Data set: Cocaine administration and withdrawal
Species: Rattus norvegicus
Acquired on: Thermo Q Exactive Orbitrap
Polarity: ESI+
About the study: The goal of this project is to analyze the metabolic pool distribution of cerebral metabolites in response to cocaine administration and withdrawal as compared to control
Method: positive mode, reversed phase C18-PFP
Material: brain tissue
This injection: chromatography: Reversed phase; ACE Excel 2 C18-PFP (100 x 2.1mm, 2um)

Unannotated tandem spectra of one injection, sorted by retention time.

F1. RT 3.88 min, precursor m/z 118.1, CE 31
<mass>72.1</mass>
<y>1000</y>

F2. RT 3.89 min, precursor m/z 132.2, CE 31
<mass>86.1</mass>
<y>1000</y>

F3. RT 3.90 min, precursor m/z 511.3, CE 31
<mass>177.2 207.5 221.1 229.7 243.0 251.6 265.0 273.7 295.5 317.5 458.8 480.9 494.3 502.7</mass>
<y>52 44 76 128 47 144 49 176 111 74 86 117 1000 55</y>

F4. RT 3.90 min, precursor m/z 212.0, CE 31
<mass>70.1 105.1 109.2 119.1 137.1 149.1 150.1 151.1 153.1 165.1 166.1 167.1 168.0 169.0 170.1 175.1 176.1 177.2 179.1 180.0 181.1 182.1 183.1 184.1 185.1 193.1 194.1 195.1</mass>
<y>49 107 49 49 60 524 100 103 77 174 206 198 69 176 56 156 73 182 252 139 169 60 238 120 95 1000 738 487</y>

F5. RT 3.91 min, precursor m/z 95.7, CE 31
<mass>55.2 63.2 67.2</mass>
<y>72 99 1000</y>

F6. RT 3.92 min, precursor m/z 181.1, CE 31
<mass>133.1 134.1 135.1 149.0 162.1 163.1</mass>
<y>621 1000 214 295 52 77</y>

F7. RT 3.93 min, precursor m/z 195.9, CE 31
<mass>150.1 163.3 164.0 177.1 178.1</mass>
<y>138 246 1000 79 66</y>

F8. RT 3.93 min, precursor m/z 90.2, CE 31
<mass>57.1 58.3 60.8 61.9 72.2</mass>
<y>52 42 154 839 1000</y>

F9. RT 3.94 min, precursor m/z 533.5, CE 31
<mass>177.2 207.5 221.1 229.6 243.0 251.6 265.1 273.5 295.5 317.5 339.4 471.9 480.7 502.9 516.3 524.7</mass>
<y>51 53 109 147 50 197 63 197 109 75 59 66 127 155 1000 78</y>

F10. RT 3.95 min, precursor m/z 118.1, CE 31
<mass>72.1</mass>
<y>1000</y>

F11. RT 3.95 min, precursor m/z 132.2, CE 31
<mass>86.1</mass>
<y>1000</y>

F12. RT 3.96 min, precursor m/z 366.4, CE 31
<mass>264.2 292.2 293.3 305.2 320.3 321.3 322.3</mass>
<y>92 52 69 49 1000 208 77</y>

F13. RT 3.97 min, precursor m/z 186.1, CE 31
<mass>83.1 110.1 111.1 123.1 125.1 126.1 129.0 137.9 139.0 140.1 141.1 143.0 149.2 151.1 153.1 154.0 157.1 158.1 167.1 168.1 169.0 170.0</mass>
<y>136 723 120 184 50 101 102 67 147 101 59 79 82 122 146 161 172 53 961 360 1000 160</y>

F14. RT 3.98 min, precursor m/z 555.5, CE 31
<mass>177.1 199.1 207.5 221.2 229.5 243.1 251.5 265.1 273.6 295.5 309.1 317.5 339.4 353.0 361.5 405.4 449.3 480.8 493.6 494.3 502.7 503.4 516.0 524.7 525.4 538.2 538.8</mass>
<y>76 62 61 184 192 124 279 77 263 167 64 78 74 50 49 44 57 52 51 80 164 60 44 162 68 1000 266</y>

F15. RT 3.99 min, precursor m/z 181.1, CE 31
<mass>133.1 134.1 135.1 149.1 162.1 163.1</mass>
<y>619 1000 220 287 48 99</y>

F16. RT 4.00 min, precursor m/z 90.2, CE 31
<mass>61.4 62.1 72.0 72.9 90.1</mass>
<y>462 687 1000 64 44</y>

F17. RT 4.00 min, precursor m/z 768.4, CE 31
<mass>399.3 512.3 516.4 521.5 555.4 574.9 578.0 579.3 622.6 631.5 632.4 683.4 690.2 707.2 708.1 718.5 724.6 730.5 750.3 756.3</mass>
<y>52 50 41 575 129 423 406 133 126 1000 45 82 41 267 61 64 235 71 44 188</y>

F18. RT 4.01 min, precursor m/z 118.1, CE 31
<mass>72.1</mass>
<y>1000</y>

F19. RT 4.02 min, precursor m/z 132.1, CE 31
<mass>86.1</mass>
<y>1000</y>

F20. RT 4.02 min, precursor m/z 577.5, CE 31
<mass>177.1 199.2 207.7 221.1 229.6 243.0 251.7 265.0 273.5 295.5 309.1 317.6 339.6 353.0 397.1 427.6 471.4 515.6 516.5 524.9 546.9 560.3</mass>
<y>70 53 56 171 161 91 249 79 228 143 61 101 51 49 45 51 55 79 47 254 266 1000</y>

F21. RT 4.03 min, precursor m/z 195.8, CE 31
<mass>134.1 135.2 150.1 151.1 163.2 164.0 177.1 178.1</mass>
<y>69 58 46 107 264 1000 116 104</y>

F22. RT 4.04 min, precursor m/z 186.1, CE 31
<mass>88.2 109.5 110.1 111.2 123.2 125.1 126.0 138.1 139.2 140.2 141.1 142.1 143.1 149.2 151.1 153.2 154.1 157.1 158.1 167.1 168.2 169.0 170.1</mass>
<y>47 78 656 92 235 58 103 44 146 123 77 45 100 75 145 123 104 162 57 1000 534 903 144</y>

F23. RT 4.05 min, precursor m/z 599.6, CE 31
<mass>177.1 199.1 221.1 229.6 243.0 251.6 265.0 273.7 295.5 309.1 317.4 353.1 361.5 397.1 449.7 493.6 515.5 537.5 546.9 560.2 568.9 582.3</mass>
<y>77 66 171 157 93 208 104 239 170 51 77 72 51 43 48 67 44 57 187 63 191 1000</y>

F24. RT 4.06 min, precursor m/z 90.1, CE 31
<mass>61.1 62.0 72.1</mass>
<y>243 603 1000</y>

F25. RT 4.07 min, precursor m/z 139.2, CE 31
<mass>69.1 83.1 95.1 97.1 107.1 121.1 139.2</mass>
<y>1000 110 74 54 63 465 62</y>

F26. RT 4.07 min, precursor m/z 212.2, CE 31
<mass>193.1 194.4 195.1</mass>
<y>86 100 1000</y>

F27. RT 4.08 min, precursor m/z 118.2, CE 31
<mass>72.1</mass>
<y>1000</y>

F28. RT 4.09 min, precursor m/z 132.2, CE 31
<mass>86.1</mass>
<y>1000</y>

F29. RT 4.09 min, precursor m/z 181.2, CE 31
<mass>133.2 134.1 135.1 149.0 162.0 163.0</mass>
<y>579 1000 228 300 42 52</y>

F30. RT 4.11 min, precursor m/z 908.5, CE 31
<mass>538.0 538.7 541.3 579.1 636.9 637.6 690.2 707.2 738.5 756.0 794.9 795.6 834.7 840.5 841.5</mass>
<y>279 82 84 94 203 82 45 234 409 43 192 118 561 1000 95</y>

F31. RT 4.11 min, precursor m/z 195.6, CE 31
<mass>134.1 135.1 136.2 151.1 163.1 164.0 177.1 178.1</mass>
<y>1000 473 68 59 140 168 131 102</y>

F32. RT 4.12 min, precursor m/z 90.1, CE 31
<mass>61.3 62.1 72.1</mass>
<y>455 534 1000</y>

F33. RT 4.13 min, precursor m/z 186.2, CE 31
<mass>95.2 110.1 111.2 121.1 123.3 125.1 126.1 139.2 140.2 141.1 143.1 149.1 151.2 153.1 154.0 155.1 156.2 157.1 158.1 159.2 167.1 168.2 169.0 170.0</mass>
<y>41 717 104 44 115 62 99 150 130 104 75 122 82 130 134 208 54 158 72 45 1000 489 685 120</y>

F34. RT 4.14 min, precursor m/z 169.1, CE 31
<mass>123.2 136.9 141.2 150.1 151.1</mass>
<y>95 500 179 984 1000</y>

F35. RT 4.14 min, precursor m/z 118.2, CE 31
<mass>72.2</mass>
<y>1000</y>

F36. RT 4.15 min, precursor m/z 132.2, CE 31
<mass>86.1</mass>
<y>1000</y>

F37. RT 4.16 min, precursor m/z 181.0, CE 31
<mass>132.2 133.1 134.1 135.2 149.0 162.1 163.1</mass>
<y>41 609 1000 195 224 59 74</y>

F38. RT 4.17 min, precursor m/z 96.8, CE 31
<mass>55.2 69.1 79.2</mass>
<y>295 692 1000</y>

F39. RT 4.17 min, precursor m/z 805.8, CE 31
<mass>512.3 574.8 578.1 631.3 634.5 683.5 707.3 721.4 724.4 744.4 752.8 756.3 761.6 762.2 763.7</mass>
<y>53 64 109 155 86 68 63 57 174 63 62 79 42 1000 62</y>

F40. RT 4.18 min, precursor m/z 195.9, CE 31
<mass>134.1 135.1 151.1 163.2 164.0 177.2 178.1</mass>
<y>73 51 41 127 1000 84 81</y>

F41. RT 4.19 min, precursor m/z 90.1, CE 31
<mass>57.2 58.1 60.4 61.1 62.0 72.0 90.2</mass>
<y>40 43 123 86 854 1000 58</y>

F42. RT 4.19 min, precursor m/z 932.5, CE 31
<mass>537.9 637.0 707.2 738.6 759.5 794.9 795.6 858.6 859.4 864.6 866.0</mass>
<y>132 249 185 455 74 80 46 405 60 1000 41</y>

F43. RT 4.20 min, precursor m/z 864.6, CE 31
<mass>538.0 579.2 628.1 637.0 660.4 690.2 693.6 707.2 708.2 759.5 777.2 799.0 807.7 812.3 852.8</mass>
<y>629 78 201 1000 67 68 95 301 47 71 72 46 46 47 139</y>

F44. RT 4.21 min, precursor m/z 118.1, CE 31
<mass>72.1</mass>
<y>1000</y>

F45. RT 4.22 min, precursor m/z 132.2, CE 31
<mass>86.1</mass>
<y>1000</y>

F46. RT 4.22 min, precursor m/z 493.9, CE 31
<mass>482.3</mass>
<y>1000</y>

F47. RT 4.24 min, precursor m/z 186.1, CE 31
<mass>109.2 110.1 111.1 121.2 123.1 125.1 126.1 138.3 139.1 140.2 141.1 143.0 149.1 150.4 151.2 153.1 154.0 155.0 156.6 157.2 158.1 159.1 167.1 168.3 169.1 170.0</mass>
<y>55 740 73 72 203 46 117 44 234 167 105 84 157 77 78 158 118 53 85 108 73 59 1000 454 669 73</y>

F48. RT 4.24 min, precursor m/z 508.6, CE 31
<mass>497.0</mass>
<y>1000</y>

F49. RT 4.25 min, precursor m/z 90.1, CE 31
<mass>57.2 58.2 61.5 62.1 72.1 73.2 90.0</mass>
<y>41 43 390 477 1000 55 92</y>

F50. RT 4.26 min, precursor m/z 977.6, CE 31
<mass>691.2 791.3 801.9 819.7 820.4 827.7 870.7 885.0 885.9 889.1 894.6 897.4 909.0 919.4 923.1 928.1 929.1 932.1 934.1 941.4 944.9 950.7 952.7 958.7 961.1 962.7 965.4 967.4</mass>
<y>109 95 166 180 100 103 101 128 361 173 263 115 143 140 159 115 116 1000 96 169 400 121 279 288 231 209 93 118</y>

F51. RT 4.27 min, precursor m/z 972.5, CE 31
<mass>501.4 557.9 806.7 833.5 834.3 876.5 883.7 890.5 906.1 913.0 916.6 917.5 921.6 922.3 923.0 925.2 927.1 927.9 929.2 930.5 932.3 934.3 936.2 941.3 944.9 949.4 953.4 956.7</mass>
<y>56 99 60 58 110 57 58 727 57 90 73 106 145 188 56 63 610 1000 60 159 88 88 112 108 73 122 76 213</y>
